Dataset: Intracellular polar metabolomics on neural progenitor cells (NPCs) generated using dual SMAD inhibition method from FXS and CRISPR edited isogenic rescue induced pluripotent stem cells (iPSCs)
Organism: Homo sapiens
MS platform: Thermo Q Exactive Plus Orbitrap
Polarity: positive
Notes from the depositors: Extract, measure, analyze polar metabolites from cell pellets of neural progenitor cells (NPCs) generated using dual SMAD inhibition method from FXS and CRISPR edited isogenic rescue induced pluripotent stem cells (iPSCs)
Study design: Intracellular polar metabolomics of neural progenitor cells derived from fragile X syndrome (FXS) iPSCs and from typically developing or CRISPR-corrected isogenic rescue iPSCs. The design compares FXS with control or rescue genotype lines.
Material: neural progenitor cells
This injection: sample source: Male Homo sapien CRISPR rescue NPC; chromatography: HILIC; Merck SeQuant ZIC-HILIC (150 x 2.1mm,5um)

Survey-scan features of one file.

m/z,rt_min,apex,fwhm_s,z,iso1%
133.074,7.97,5.2e6,10,1,5
111.055,7.97,2.4e6,14,1,8
258.110,8.00,2.1e7,14,1,8
147.076,8.00,1.3e6,4,-,-
90.055,8.02,1.8e7,13,1,4
114.066,8.02,1.4e7,11,1,6
132.092,8.02,9.7e5,11,-,-
132.062,8.02,8.0e5,10,-,-
110.071,8.04,5.3e6,9,-,-
133.074,8.04,4.0e6,9,1,7
84.045,8.04,2.0e6,4,-,-
280.091,8.04,1.4e6,16,1,11
152.118,8.04,1.1e6,30,-,-
126.103,8.04,1.1e6,7,1,12
132.086,8.04,9.7e5,13,-,-
136.048,8.04,7.3e5,14,-,-
129.066,8.07,4.0e7,13,1,6
83.061,8.07,5.7e6,10,1,5
87.092,8.07,2.0e6,23,1,6
234.077,8.07,1.6e6,26,-,-
127.087,8.07,1.3e6,33,-,-
405.208,8.07,1.0e6,13,1,18
104.107,8.09,1.3e7,11,1,5
114.066,8.09,9.9e6,6,1,8
178.071,8.09,2.9e6,11,-,-
140.118,8.09,2.5e6,30,1,9
261.126,8.09,2.3e6,10,1,10
124.087,8.09,2.0e6,59,-,-
72.081,8.09,1.7e6,41,-,-
110.027,8.09,1.2e6,4,-,-
230.150,8.09,9.1e5,16,-,-
86.097,8.09,8.0e5,17,-,-
131.118,8.12,1.8e7,14,1,7
84.045,8.12,1.6e7,4,1,12
88.076,8.12,9.1e6,18,-,-
105.102,8.12,9.1e6,9,-,-
74.097,8.12,5.8e6,10,-,-
104.118,8.12,3.1e6,11,-,-
218.150,8.12,8.7e5,11,-,-
348.070,8.12,7.5e5,11,-,-
169.058,8.14,4.7e6,18,1,6
151.048,8.14,8.3e5,11,-,-
130.044,8.16,1.5e6,6,-,-
101.071,8.19,6.1e6,7,-,-
74.097,8.19,5.4e6,8,-,-
229.118,8.19,8.5e5,16,1,14
86.060,8.21,2.5e6,16,-,-
250.051,8.21,1.5e6,26,-,-
156.042,8.21,7.7e5,24,-,-
194.129,8.21,7.2e5,44,-,-
84.045,8.23,7.7e7,8,1,5
147.076,8.26,3.3e8,14,1,0
130.050,8.26,3.2e8,14,1,0
148.079,8.26,1.9e7,14,1,2
131.053,8.26,1.8e7,14,1,3
664.115,8.26,1.3e7,13,1,29
110.027,8.26,1.3e7,13,1,2
171.076,8.26,7.5e6,14,1,8
146.092,8.26,2.7e6,13,1,16
332.561,8.26,2.4e6,14,2,22
102.055,8.26,1.7e6,16,-,-
92.017,8.26,1.1e6,14,-,-
146.081,8.26,1.0e6,18,-,-
80.050,8.26,7.0e5,16,-,-
542.068,8.26,6.9e5,13,-,-
123.055,8.28,1.5e7,16,1,7
148.073,8.28,2.7e6,14,-,-
168.069,8.30,6.9e5,8,-,-
128.071,8.30,6.9e5,33,-,-
74.097,8.35,6.3e6,33,-,-
133.061,8.35,5.0e6,13,1,6
88.076,8.38,9.7e6,23,-,-
365.105,8.38,3.3e6,9,1,18
104.118,8.38,2.9e6,28,1,6
87.092,8.38,1.5e6,20,-,-
473.119,8.42,1.2e6,11,1,14
104.107,8.45,3.5e6,13,-,-
250.093,8.45,3.0e6,26,1,12
164.118,8.45,1.3e6,13,1,13
165.102,8.45,8.0e5,14,-,-
361.182,8.47,2.4e6,14,1,15
90.055,8.47,1.8e6,13,-,-
86.060,8.47,1.5e6,13,-,-
131.053,8.49,1.3e6,11,-,-
104.071,8.54,3.3e6,10,1,6
180.032,8.54,2.3e6,13,1,6
87.044,8.54,9.6e5,14,-,-
615.174,8.54,6.8e5,10,1,21
308.090,8.56,8.3e7,11,1,11
179.048,8.56,2.3e6,13,1,5
233.059,8.56,8.8e5,11,-,-
245.059,8.56,8.6e5,13,-,-
330.072,8.59,7.4e6,16,1,12
122.081,8.59,6.9e6,26,1,6
126.103,8.59,9.6e5,13,-,-
346.046,8.59,8.6e5,13,1,10
114.103,8.59,8.3e5,28,-,-
88.076,8.61,9.6e6,14,-,-
105.102,8.61,9.0e6,34,1,5
106.050,8.61,2.4e6,11,-,-
87.092,8.64,1.5e6,7,-,-
76.040,8.64,1.2e6,10,-,-
127.087,8.64,9.5e5,23,-,-
130.050,8.66,8.5e7,11,1,5
84.045,8.66,5.1e7,10,1,4
399.144,8.66,1.7e7,8,1,16
118.061,8.66,5.7e6,10,1,3
171.076,8.66,2.3e6,11,-,-
340.027,8.66,1.6e6,7,-,-
298.096,8.66,1.3e6,13,-,-
513.139,8.66,9.4e5,7,-,-
148.060,8.68,2.1e8,11,1,3
102.055,8.68,1.5e7,11,1,4
149.064,8.68,1.1e7,8,1,1
216.063,8.68,1.2e6,11,-,-
85.029,8.68,8.6e5,10,-,-
131.034,8.68,8.4e5,11,-,-
86.097,8.71,3.4e6,6,-,-
263.054,8.71,1.1e6,27,-,-
222.029,8.73,1.3e6,17,-,-
184.045,8.73,1.2e6,8,-,-
184.155,8.73,8.3e5,17,-,-
206.055,8.75,3.7e6,21,-,-
184.051,8.75,1.3e6,13,-,-
264.047,8.75,1.0e6,31,-,-
184.151,8.75,9.6e5,13,-,-
582.210,8.75,7.9e5,13,-,-
125.000,8.78,4.3e6,16,-,-
185.070,8.78,4.0e6,17,-,-
98.984,8.78,1.6e6,14,-,-
184.073,8.80,1.1e9,16,1,5
367.139,8.82,8.8e7,14,1,11
262.050,8.82,3.1e7,31,-,-
550.205,8.82,2.8e6,11,1,20
263.049,8.82,1.0e6,28,-,-
134.045,8.85,3.8e6,10,-,-
184.089,8.85,1.3e6,17,-,-
88.040,8.85,1.2e6,14,-,-
389.121,8.85,1.1e6,17,-,-
105.111,8.85,9.3e5,10,-,-
427.105,8.87,9.1e6,16,1,15
184.098,8.87,1.9e6,16,-,-
395.160,8.87,1.6e6,20,-,-
184.054,8.87,8.3e5,13,-,-
104.107,8.99,3.3e7,7,1,6
86.097,8.99,1.2e7,6,1,5
428.036,9.04,2.7e6,13,1,10
124.087,9.04,1.5e6,14,-,-
192.032,9.04,1.5e6,13,1,9
138.055,9.04,1.3e6,6,-,-
84.045,9.04,1.1e6,7,-,-
146.027,9.04,7.4e5,13,-,-
74.097,9.06,6.6e6,17,-,-
489.114,9.06,1.4e6,10,1,18
310.113,9.06,1.1e6,11,1,12
104.107,9.08,3.3e7,4,-,-
340.027,9.08,9.9e5,21,1,12
212.043,9.11,1.3e7,11,1,4
138.055,9.13,3.4e6,11,1,7
132.077,9.13,3.2e6,16,1,6
245.113,9.13,1.4e6,16,1,14
112.051,9.13,9.0e5,20,-,-
114.066,9.16,2.9e7,14,1,4
204.086,9.16,4.8e6,13,1,8
608.088,9.16,3.8e6,14,1,20
227.125,9.16,1.6e6,11,1,9
144.065,9.16,1.1e6,14,1,9
405.009,9.16,8.9e5,11,-,-
168.065,9.16,7.0e5,14,1,13
140.118,9.20,4.8e6,9,1,9
104.107,9.23,8.7e7,10,1,0
105.110,9.23,4.8e6,20,1,4
141.102,9.23,1.1e6,16,1,9
126.055,9.23,1.1e6,23,-,-
123.055,9.25,4.7e6,24,-,-
140.118,9.25,2.9e6,19,1,15
88.076,9.27,7.9e6,33,1,5
104.118,9.27,9.5e5,7,-,-
114.091,9.30,2.0e6,11,-,-
144.048,9.30,8.6e5,9,-,-
123.040,9.30,7.8e5,40,1,14
104.107,9.32,8.0e7,10,-,-
105.102,9.32,7.4e6,14,1,5
74.097,9.32,6.3e6,16,-,-
72.081,9.32,1.2e6,30,-,-
231.097,9.32,9.7e5,16,1,11
87.092,9.35,7.0e5,11,-,-
88.076,9.39,8.8e6,11,-,-
265.111,9.42,8.2e6,13,1,14
122.071,9.42,3.1e6,14,1,7
144.048,9.42,1.4e6,10,1,4
283.045,9.44,1.8e6,10,-,-
142.026,9.46,1.3e7,16,1,3
74.097,9.46,6.1e6,7,-,-
74.097,9.58,6.5e6,10,-,-
114.091,9.58,3.2e6,17,-,-
125.071,9.58,1.1e6,11,-,-
90.092,9.61,1.1e6,13,-,-
223.074,9.65,2.3e6,13,1,8
131.118,9.73,9.0e6,34,1,7
74.097,9.73,5.7e6,6,-,-
114.091,9.73,4.0e6,16,1,7
104.107,9.77,2.3e7,9,1,0
123.055,9.77,5.4e6,34,-,-
324.059,9.77,1.2e6,11,1,9
447.067,9.77,1.1e6,11,1,12
74.097,9.87,6.2e6,33,-,-
125.071,9.87,1.1e6,31,-,-
508.002,9.94,1.3e7,16,1,11
529.971,9.94,1.9e6,14,1,26
405.009,9.96,5.3e6,11,1,10
422.035,9.96,1.6e6,11,1,10
584.088,9.96,1.3e6,11,1,23
136.062,10.01,2.6e7,49,1,6
266.115,10.01,7.1e5,20,-,-
366.096,10.04,1.2e8,13,1,14
237.054,10.04,3.1e6,13,1,8
122.071,10.04,1.9e6,24,1,9
291.064,10.04,9.0e5,13,1,12
219.043,10.04,8.1e5,10,-,-
388.078,10.04,8.1e5,13,1,13
291.129,10.06,9.5e5,11,1,9
265.111,10.08,4.8e6,21,-,-
706.224,10.08,1.1e6,19,-,-
617.947,10.11,1.5e6,17,-,-
618.198,10.11,1.1e6,17,-,-
618.073,10.15,1.4e6,20,-,-
706.368,10.15,9.6e5,16,-,-
706.081,10.18,1.2e6,19,-,-
617.822,10.18,1.2e6,16,-,-
705.938,10.18,9.5e5,14,1,11
303.064,10.20,9.8e5,20,1,10
305.097,10.25,2.1e7,13,1,12
350.155,10.25,1.2e7,13,1,14
148.060,10.25,1.1e7,11,1,5
130.050,10.25,2.3e6,14,1,6
84.045,10.25,1.6e6,13,1,5
327.079,10.27,1.2e6,10,1,12
287.087,10.27,8.3e5,11,1,11
125.071,10.42,1.1e6,141,-,-
74.097,10.44,6.5e6,23,-,-
124.087,10.46,1.5e6,52,-,-
242.642,10.49,1.1e6,16,2,29
528.149,10.51,1.2e6,10,1,19
165.102,10.54,2.5e6,33,1,10
164.118,10.54,1.6e6,33,1,9
182.129,10.54,7.2e5,56,-,-
203.150,10.56,1.2e6,17,1,10
709.647,10.58,9.0e5,19,1,46
621.318,10.58,8.4e5,22,-,-
709.790,10.61,2.6e6,20,-,-
710.220,10.61,2.4e6,20,-,-
710.506,10.61,8.4e5,17,-,-
709.933,10.63,2.9e6,22,1,3
828.087,10.63,1.6e6,19,2,50
827.920,10.63,1.2e6,19,3,127
828.422,10.63,1.2e6,17,-,-
710.076,10.66,3.0e6,22,-,-
710.363,10.66,1.5e6,19,-,-
119.090,10.66,7.5e5,213,-,-
206.152,10.66,6.9e5,20,2,26
88.076,10.75,4.1e6,77,-,-
613.159,10.78,4.5e6,12,1,23
124.087,10.78,1.4e6,14,-,-
307.083,10.78,7.8e5,12,2,24
249.071,10.85,1.6e6,12,1,10
484.975,10.97,2.7e6,16,1,11
502.002,10.97,9.6e5,16,1,12
124.087,11.04,1.3e6,26,-,-
88.076,11.16,4.2e6,12,-,-
189.160,11.26,2.5e6,17,1,10
74.097,11.28,5.9e6,7,-,-
483.991,11.28,8.8e5,19,1,11
306.093,11.33,1.0e6,11,1,11
148.060,11.38,7.7e5,7,-,-
146.117,11.40,1.6e6,6,-,-
88.076,11.45,4.5e6,19,-,-
74.097,11.50,6.4e6,19,-,-
90.092,11.52,1.1e6,155,-,-
424.101,11.54,1.3e6,12,1,15
369.249,11.57,8.6e5,20,1,19
124.087,11.59,1.3e6,62,-,-
74.097,11.69,6.4e6,22,-,-
250.038,11.86,1.1e6,13,1,9
105.102,12.12,2.6e6,121,-,-
123.055,12.32,6.5e6,160,-,-
88.076,12.32,5.4e6,68,-,-
104.071,12.32,9.7e5,204,-,-
105.102,12.34,2.8e6,17,-,-
74.097,12.44,6.9e6,19,-,-
137.071,12.46,7.8e7,27,1,0
138.074,12.46,5.9e6,27,1,4
130.086,12.46,2.9e6,19,1,7
147.113,12.48,4.5e6,19,1,7
322.076,12.51,3.9e7,13,1,12
367.134,12.51,1.9e7,16,1,14
344.058,12.51,8.9e6,13,1,13
304.066,12.51,5.4e6,13,1,12
276.071,12.51,2.1e6,13,1,11
286.055,12.51,1.7e6,13,1,12
84.081,12.51,1.7e6,22,1,8
665.128,12.51,1.6e6,12,1,25
258.060,12.51,1.2e6,12,1,12
194.045,12.51,1.1e6,13,1,10
212.055,12.51,8.2e5,13,1,11
246.181,12.53,2.3e6,17,1,13
125.071,12.53,8.9e5,7,-,-
74.097,12.75,7.0e6,14,-,-
112.087,12.87,7.3e5,10,-,-
175.119,12.96,4.6e7,22,1,7
72.081,12.96,8.9e5,207,-,-
112.087,13.11,6.9e6,9,1,6
88.076,13.11,5.8e6,10,-,-
130.098,13.11,2.3e6,9,1,5
74.097,13.13,7.2e6,12,-,-
74.097,13.25,6.9e6,6,-,-
88.076,13.33,5.5e6,12,-,-
74.097,13.42,7.3e6,25,-,-
88.076,13.64,5.8e6,13,-,-
88.076,14.27,6.3e6,16,-,-
74.097,14.56,7.7e6,22,-,-
88.076,14.70,6.6e6,6,-,-
74.097,14.82,7.9e6,38,-,-
105.102,15.52,4.5e6,178,-,-
74.097,15.69,8.1e6,13,-,-
88.076,15.72,7.6e6,68,-,-
74.097,16.03,8.2e6,17,-,-
74.097,16.20,7.8e6,9,-,-
105.102,16.27,5.7e6,45,-,-
74.097,16.34,8.3e6,13,-,-
